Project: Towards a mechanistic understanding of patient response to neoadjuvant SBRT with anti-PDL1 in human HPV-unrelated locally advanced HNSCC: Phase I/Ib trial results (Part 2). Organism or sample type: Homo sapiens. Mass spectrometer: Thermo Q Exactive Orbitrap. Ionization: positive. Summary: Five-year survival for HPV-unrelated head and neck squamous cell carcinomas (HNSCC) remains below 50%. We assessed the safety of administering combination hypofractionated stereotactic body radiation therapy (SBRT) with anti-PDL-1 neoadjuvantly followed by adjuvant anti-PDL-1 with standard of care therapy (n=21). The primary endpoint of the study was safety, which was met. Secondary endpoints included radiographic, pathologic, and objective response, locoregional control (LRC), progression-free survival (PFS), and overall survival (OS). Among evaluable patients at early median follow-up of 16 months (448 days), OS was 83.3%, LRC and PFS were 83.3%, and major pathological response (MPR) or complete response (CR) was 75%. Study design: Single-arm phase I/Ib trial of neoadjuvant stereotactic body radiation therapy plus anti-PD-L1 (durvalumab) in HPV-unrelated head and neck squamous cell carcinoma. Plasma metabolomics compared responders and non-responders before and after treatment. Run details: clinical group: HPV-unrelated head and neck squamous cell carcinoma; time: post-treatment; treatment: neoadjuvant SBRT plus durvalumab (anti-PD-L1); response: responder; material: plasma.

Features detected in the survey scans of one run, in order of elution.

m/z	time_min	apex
398.762	3.80	1.2e5
148.986	3.80	1.2e5
225.972	3.81	4.5e5
142.987	3.81	4.5e5
192.022	3.81	4.3e5
224.988	3.81	4.1e5
188.978	3.81	4.0e5
118.028	3.81	3.8e5
310.161	3.81	3.8e5
134.530	3.81	3.8e5
401.763	3.81	3.6e5
522.355	3.81	3.3e5
121.958	3.81	3.1e5
95.003	3.81	3.1e5
408.747	3.81	2.9e5
221.994	3.81	2.9e5
92.503	3.81	2.7e5
354.932	3.81	2.7e5
810.599	3.81	2.5e5
297.146	3.81	2.4e5
326.880	3.81	2.3e5
141.951	3.81	2.2e5
328.879	3.81	2.1e5
82.537	3.81	2.1e5
114.516	3.81	1.9e5
806.569	3.81	1.9e5
340.905	3.81	1.8e5
131.024	3.81	1.8e5
176.991	3.81	1.7e5
288.633	3.81	1.6e5
130.035	3.81	1.6e5
92.006	3.81	1.5e5
151.996	3.81	1.3e5
141.921	3.81	1.3e5
142.967	3.81	1.3e5
104.030	3.81	1.3e5
206.008	3.81	1.3e5
130.958	3.81	1.3e5
808.583	3.81	1.3e5
312.161	3.81	1.2e5
